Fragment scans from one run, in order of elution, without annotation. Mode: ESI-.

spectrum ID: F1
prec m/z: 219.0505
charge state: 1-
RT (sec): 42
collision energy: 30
74.001 : 21%
85.072 : 18%
88.039 : 33%
131.017 : 20%
154.946 : 100%
172.957 : 88%

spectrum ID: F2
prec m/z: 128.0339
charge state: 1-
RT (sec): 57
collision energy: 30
82.028 : 2%
84.044 : 1%
85.028 : 4%
101.023 : 1%
128.034 : 100%

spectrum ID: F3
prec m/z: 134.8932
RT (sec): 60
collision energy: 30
92.024 : 26%
107.035 : 2%
134.893 : 100%

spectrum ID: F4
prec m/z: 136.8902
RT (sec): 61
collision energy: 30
92.049 : 3%
93.033 : 60%
94.028 : 6%
136.891 : 100%

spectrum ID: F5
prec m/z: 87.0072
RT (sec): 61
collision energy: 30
59.012 : 5%
59.984 : 3%
74.946 : 2%
87.007 : 100%

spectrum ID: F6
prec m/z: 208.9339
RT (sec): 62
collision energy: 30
50.836 : 46%
58.356 : 50%
58.948 : 49%
85.246 : 51%
85.280 : 55%
89.023 : 91%
172.957 : 100%

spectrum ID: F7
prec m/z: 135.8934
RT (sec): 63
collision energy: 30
92.024 : 100%
92.049 : 16%
93.027 : 7%
93.033 : 54%
99.924 : 6%
108.044 : 9%
135.893 : 72%

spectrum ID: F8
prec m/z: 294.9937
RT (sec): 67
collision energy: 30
111.007 : 100%
138.986 : 7%
154.998 : 13%
199.005 : 10%
294.994 : 19%

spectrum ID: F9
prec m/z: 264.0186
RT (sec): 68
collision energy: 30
78.957 : 17%
115.002 : 17%
148.006 : 5%
148.990 : 21%
166.974 : 100%
176.935 : 19%

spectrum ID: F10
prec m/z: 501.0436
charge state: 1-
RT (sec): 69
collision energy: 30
102.000 : 7%
114.018 : 26%
136.006 : 57%
148.006 : 7%
232.076 : 100%

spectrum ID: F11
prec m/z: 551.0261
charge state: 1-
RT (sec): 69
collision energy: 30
114.018 : 11%
136.006 : 100%
179.979 : 10%

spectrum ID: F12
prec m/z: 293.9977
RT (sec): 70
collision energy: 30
111.007 : 100%
138.986 : 6%
154.997 : 13%
199.004 : 6%

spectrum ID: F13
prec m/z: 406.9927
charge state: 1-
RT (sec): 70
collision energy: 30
111.007 : 51%
188.986 : 6%
232.976 : 100%
233.978 : 5%
406.993 : 21%

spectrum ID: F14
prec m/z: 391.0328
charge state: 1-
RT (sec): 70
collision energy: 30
111.007 : 100%
191.019 : 11%
216.019 : 8%
217.016 : 70%
391.034 : 43%

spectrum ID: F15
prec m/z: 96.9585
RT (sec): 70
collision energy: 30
78.958 : 5%
79.956 : 3%
96.959 : 100%

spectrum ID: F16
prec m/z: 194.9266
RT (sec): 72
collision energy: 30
96.959 : 100%

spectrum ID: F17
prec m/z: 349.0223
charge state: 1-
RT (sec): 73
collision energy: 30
96.968 : 19%
99.007 : 23%
115.002 : 9%
158.013 : 9%
159.009 : 10%
160.028 : 5%
161.025 : 34%
189.021 : 16%
217.016 : 7%
276.042 : 11%
277.038 : 100%
278.042 : 4%
288.042 : 4%
305.033 : 21%

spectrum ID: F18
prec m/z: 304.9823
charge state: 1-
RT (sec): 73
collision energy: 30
96.959 : 100%
135.029 : 19%

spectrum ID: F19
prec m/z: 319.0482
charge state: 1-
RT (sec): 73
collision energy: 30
78.957 : 7%
96.959 : 14%
96.968 : 81%
131.014 : 19%
159.010 : 19%
159.029 : 10%
185.025 : 13%
189.033 : 10%
203.036 : 54%
221.059 : 7%
229.012 : 9%
239.104 : 7%
247.026 : 38%
319.048 : 100%

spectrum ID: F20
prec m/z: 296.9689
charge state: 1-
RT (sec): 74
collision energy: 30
96.959 : 100%

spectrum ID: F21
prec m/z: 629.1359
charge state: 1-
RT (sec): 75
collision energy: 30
78.957 : 42%
96.968 : 19%
322.045 : 100%
323.048 : 8%

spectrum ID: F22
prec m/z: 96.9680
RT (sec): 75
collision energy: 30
78.957 : 100%
96.968 : 23%

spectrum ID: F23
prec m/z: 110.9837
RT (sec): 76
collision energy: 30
78.957 : 100%
110.984 : 6%

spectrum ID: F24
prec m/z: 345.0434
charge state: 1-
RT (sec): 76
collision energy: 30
80.964 : 31%
94.979 : 9%
96.968 : 20%
124.006 : 14%
136.006 : 9%
205.064 : 17%
206.012 : 14%
208.028 : 100%
219.044 : 69%
220.028 : 14%
247.075 : 19%

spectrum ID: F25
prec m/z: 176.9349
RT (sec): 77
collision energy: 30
78.957 : 100%
158.924 : 31%
176.935 : 48%

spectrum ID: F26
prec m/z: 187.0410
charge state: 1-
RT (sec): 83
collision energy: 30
71.012 : 1%
114.023 : 2%
115.019 : 19%
187.041 : 100%

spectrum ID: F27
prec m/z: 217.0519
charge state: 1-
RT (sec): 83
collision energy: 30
114.023 : 3%
115.019 : 34%
137.023 : 6%
145.030 : 2%
168.042 : 2%
217.052 : 100%

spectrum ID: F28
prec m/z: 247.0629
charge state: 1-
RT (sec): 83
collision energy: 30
61.008 : 2%
78.957 : 4%
96.968 : 1%
115.019 : 2%
128.033 : 2%
144.034 : 2%
145.030 : 22%
146.044 : 2%
153.998 : 1%
170.045 : 2%
230.022 : 3%
247.063 : 100%

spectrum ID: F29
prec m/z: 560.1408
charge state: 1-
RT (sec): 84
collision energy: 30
96.008 : 12%
101.023 : 7%
113.034 : 100%
163.061 : 14%
196.072 : 71%
205.071 : 7%
214.083 : 82%
225.007 : 38%
345.051 : 17%
348.130 : 27%
462.176 : 25%
463.162 : 12%
480.188 : 17%
560.145 : 15%

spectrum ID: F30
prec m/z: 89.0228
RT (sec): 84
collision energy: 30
71.012 : 2%
87.007 : 2%
89.023 : 100%

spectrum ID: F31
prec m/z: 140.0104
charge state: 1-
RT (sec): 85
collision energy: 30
78.958 : 100%
94.979 : 5%
96.959 : 9%
122.974 : 36%
140.010 : 8%

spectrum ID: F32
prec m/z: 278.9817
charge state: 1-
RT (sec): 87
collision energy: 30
115.919 : 25%
116.927 : 5%
118.049 : 14%
124.006 : 100%
131.045 : 13%
242.960 : 8%

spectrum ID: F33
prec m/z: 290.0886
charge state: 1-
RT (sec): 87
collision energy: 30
101.023 : 5%
114.054 : 11%
124.006 : 85%
126.002 : 43%
126.010 : 7%
127.005 : 10%
128.034 : 100%
170.045 : 13%
200.056 : 45%

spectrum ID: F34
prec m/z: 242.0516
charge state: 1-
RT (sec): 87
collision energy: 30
61.986 : 13%
78.957 : 61%
96.968 : 23%
110.023 : 28%
111.018 : 9%
131.044 : 5%
152.995 : 34%
168.042 : 100%
171.005 : 10%
200.055 : 5%

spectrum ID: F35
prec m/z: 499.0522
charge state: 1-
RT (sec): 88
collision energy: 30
124.006 : 100%
249.022 : 12%

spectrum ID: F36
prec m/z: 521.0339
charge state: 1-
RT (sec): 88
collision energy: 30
124.006 : 100%
218.011 : 6%
271.005 : 67%

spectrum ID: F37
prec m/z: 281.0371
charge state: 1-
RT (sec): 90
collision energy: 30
112.984 : 100%
118.050 : 10%
124.006 : 10%
128.034 : 4%
128.958 : 7%
145.061 : 25%
145.097 : 11%

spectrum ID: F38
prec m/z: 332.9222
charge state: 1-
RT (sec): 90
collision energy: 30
112.984 : 100%

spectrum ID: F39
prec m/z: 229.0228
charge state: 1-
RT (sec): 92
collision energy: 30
127.050 : 4%
145.061 : 20%
145.097 : 100%

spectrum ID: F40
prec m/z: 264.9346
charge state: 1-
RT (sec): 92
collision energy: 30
112.984 : 100%

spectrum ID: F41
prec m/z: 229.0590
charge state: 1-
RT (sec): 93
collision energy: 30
145.060 : 11%
145.097 : 100%
146.100 : 5%

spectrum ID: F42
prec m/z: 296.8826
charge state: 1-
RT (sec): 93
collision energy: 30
128.958 : 100%
145.097 : 9%

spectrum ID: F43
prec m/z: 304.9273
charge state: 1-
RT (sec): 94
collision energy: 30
112.984 : 100%
154.061 : 5%
221.066 : 4%

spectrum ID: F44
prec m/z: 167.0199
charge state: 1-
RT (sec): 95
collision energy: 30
68.994 : 1%
79.956 : 2%
96.019 : 2%
107.047 : 1%
122.071 : 10%
123.074 : 1%
124.014 : 28%
142.024 : 2%
167.020 : 100%

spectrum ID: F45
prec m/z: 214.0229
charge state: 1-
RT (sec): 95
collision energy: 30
88.039 : 100%
130.061 : 32%
145.097 : 6%

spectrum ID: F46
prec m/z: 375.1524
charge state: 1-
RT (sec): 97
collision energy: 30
154.061 : 100%

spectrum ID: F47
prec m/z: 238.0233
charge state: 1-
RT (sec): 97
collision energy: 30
89.023 : 5%
124.006 : 4%
154.061 : 100%

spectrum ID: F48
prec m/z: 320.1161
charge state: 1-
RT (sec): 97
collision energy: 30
77.894 : 15%
85.028 : 18%
112.984 : 100%
114.054 : 18%
115.019 : 34%
124.005 : 24%
143.978 : 14%
152.043 : 29%
159.046 : 18%
161.808 : 17%
175.041 : 62%
219.068 : 71%
234.846 : 14%
320.115 : 17%

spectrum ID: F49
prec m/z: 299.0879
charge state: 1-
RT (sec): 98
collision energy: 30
88.039 : 100%
108.885 : 40%
130.049 : 37%
130.061 : 80%
141.820 : 41%
144.063 : 40%
148.006 : 58%
150.021 : 66%
172.076 : 45%
194.937 : 53%
208.028 : 78%
253.092 : 83%

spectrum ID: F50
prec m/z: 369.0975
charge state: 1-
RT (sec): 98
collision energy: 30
70.028 : 52%
120.011 : 17%
148.006 : 100%

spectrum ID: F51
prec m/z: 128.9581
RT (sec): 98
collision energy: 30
88.039 : 100%

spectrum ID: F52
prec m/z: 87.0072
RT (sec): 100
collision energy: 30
58.994 : 2%
59.012 : 8%
72.992 : 2%
87.007 : 100%

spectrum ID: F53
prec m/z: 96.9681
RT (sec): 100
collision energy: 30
78.957 : 100%
96.968 : 22%

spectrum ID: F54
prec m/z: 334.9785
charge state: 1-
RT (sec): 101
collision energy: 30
70.028 : 63%
120.011 : 21%
131.081 : 6%
148.006 : 100%
173.103 : 30%

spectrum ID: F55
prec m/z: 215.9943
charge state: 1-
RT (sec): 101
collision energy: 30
70.028 : 89%
120.011 : 27%
131.081 : 5%
148.006 : 100%
173.092 : 15%
187.041 : 5%

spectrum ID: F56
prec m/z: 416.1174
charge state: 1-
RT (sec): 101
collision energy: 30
70.028 : 43%
120.011 : 15%
148.006 : 100%

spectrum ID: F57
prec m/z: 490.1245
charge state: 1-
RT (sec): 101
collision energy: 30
70.028 : 38%
120.011 : 13%
148.006 : 100%

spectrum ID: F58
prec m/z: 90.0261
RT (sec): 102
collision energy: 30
59.012 : 15%
71.012 : 26%
87.007 : 16%
90.026 : 100%

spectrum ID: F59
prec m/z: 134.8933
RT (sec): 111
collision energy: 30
75.007 : 6%
92.024 : 100%
134.893 : 99%

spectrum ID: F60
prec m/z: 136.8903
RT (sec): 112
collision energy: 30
93.033 : 100%
93.044 : 14%
94.028 : 7%
136.890 : 89%

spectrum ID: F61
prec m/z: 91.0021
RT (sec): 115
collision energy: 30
50.872 : 91%
52.658 : 100%

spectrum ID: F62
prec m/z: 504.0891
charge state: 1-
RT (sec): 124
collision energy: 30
78.958 : 93%
96.968 : 43%
102.000 : 9%
193.986 : 4%
275.108 : 6%
291.085 : 7%
309.095 : 26%
355.074 : 9%
357.090 : 29%
389.062 : 100%
390.065 : 9%
476.094 : 4%
504.090 : 7%

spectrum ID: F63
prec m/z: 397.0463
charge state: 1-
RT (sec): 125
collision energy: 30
165.055 : 11%
245.013 : 100%
246.016 : 6%

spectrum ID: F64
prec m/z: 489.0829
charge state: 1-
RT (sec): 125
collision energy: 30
78.957 : 4%
165.055 : 11%
245.013 : 100%
246.016 : 6%

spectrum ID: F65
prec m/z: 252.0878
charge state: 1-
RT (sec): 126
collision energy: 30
88.039 : 5%
99.924 : 26%
100.924 : 6%
114.054 : 17%
150.017 : 58%
151.024 : 6%
163.039 : 11%
179.950 : 7%
180.066 : 100%
188.950 : 6%
206.961 : 22%
207.962 : 14%
232.940 : 46%
233.942 : 38%

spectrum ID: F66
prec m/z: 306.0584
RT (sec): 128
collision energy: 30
61.987 : 100%
130.086 : 4%

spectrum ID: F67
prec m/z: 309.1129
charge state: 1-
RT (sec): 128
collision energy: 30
61.987 : 5%
64.968 : 4%
124.006 : 16%
135.030 : 10%
146.081 : 100%
148.043 : 13%
217.119 : 82%
245.150 : 5%
309.113 : 72%

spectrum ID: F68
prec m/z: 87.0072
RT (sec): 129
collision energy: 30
50.134 : 2%
50.549 : 2%
56.998 : 2%
59.012 : 11%
60.837 : 2%
71.294 : 2%
87.007 : 100%

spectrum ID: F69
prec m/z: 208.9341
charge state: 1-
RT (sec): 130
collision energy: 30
69.005 : 11%
80.964 : 14%
124.039 : 17%
150.022 : 100%
153.897 : 12%

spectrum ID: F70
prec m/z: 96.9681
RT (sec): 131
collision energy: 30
78.958 : 100%
96.968 : 22%

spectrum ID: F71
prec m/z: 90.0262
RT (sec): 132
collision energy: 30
59.012 : 23%
71.012 : 31%
87.007 : 24%
90.026 : 100%

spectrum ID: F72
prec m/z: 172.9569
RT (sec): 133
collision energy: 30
85.028 : 10%
99.924 : 5%
111.080 : 23%
115.919 : 14%
131.081 : 46%
154.946 : 100%
155.945 : 4%
172.957 : 25%

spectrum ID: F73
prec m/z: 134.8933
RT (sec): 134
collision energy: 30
92.024 : 76%
134.893 : 100%

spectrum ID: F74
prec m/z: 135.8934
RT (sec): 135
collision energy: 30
65.013 : 5%
92.024 : 100%
92.049 : 5%
93.027 : 8%
93.033 : 20%
108.044 : 4%
135.894 : 31%

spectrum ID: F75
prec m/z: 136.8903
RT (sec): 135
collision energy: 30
92.049 : 3%
93.033 : 63%
93.044 : 8%
94.028 : 4%
108.044 : 3%
123.031 : 9%
136.891 : 100%

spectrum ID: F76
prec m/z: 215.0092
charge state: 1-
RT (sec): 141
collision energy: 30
79.046 : 1%
88.038 : 1%
177.902 : 2%
215.010 : 100%

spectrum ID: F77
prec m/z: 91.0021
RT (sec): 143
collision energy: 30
53.921 : 98%
65.998 : 100%
72.924 : 94%

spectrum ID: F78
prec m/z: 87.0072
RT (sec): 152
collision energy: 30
59.012 : 5%
63.142 : 3%
79.530 : 2%
87.007 : 100%

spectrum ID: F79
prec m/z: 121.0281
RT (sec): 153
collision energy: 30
94.028 : 35%
121.028 : 100%

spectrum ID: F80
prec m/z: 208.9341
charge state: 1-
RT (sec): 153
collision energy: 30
59.012 : 94%
66.033 : 100%
73.066 : 73%
120.891 : 85%
153.062 : 75%

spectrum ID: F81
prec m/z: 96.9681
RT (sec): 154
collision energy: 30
78.958 : 100%
96.968 : 22%

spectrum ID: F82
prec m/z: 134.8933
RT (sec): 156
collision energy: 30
92.024 : 68%
134.893 : 100%

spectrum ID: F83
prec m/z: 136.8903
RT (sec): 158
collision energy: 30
92.049 : 4%
93.033 : 68%
93.044 : 12%
94.028 : 7%
108.044 : 4%
136.890 : 100%

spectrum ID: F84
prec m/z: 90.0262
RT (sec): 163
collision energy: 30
59.012 : 22%
60.991 : 8%
71.012 : 29%
87.007 : 12%
90.026 : 100%

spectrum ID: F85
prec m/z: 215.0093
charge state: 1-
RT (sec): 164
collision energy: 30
77.994 : 1%
78.005 : 1%
112.144 : 1%
173.995 : 1%
177.901 : 2%
215.009 : 100%

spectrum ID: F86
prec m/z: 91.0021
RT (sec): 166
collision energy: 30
51.246 : 77%
55.176 : 73%
55.545 : 70%
57.959 : 73%
68.110 : 80%
70.842 : 81%
88.525 : 100%

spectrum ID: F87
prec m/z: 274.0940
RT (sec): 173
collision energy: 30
71.012 : 4%
89.023 : 88%
116.927 : 100%
117.927 : 54%
118.925 : 13%
177.903 : 37%
195.065 : 4%
255.874 : 4%
274.094 : 73%

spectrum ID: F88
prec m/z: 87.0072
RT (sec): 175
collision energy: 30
59.012 : 11%
59.083 : 2%
82.995 : 2%
87.007 : 100%

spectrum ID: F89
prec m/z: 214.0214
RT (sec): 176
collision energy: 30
54.421 : 4%
59.455 : 5%
61.566 : 5%
61.987 : 100%
73.763 : 4%
75.257 : 4%
75.279 : 4%
75.573 : 5%
123.337 : 5%
151.025 : 64%
177.902 : 11%

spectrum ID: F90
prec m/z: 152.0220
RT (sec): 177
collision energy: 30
108.019 : 100%
109.022 : 10%
126.029 : 8%

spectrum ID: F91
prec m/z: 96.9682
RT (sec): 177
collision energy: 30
78.958 : 100%
96.968 : 22%

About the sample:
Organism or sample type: Mus musculus
MS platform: Thermo Q Exactive Orbitrap
Time: day 21 after surgery
Material: kidney
Method: negative mode
Strain: C57BL/6
Treatment: unilateral ischemia-reperfusion (UIR)
Run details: surgery: UIR
Study: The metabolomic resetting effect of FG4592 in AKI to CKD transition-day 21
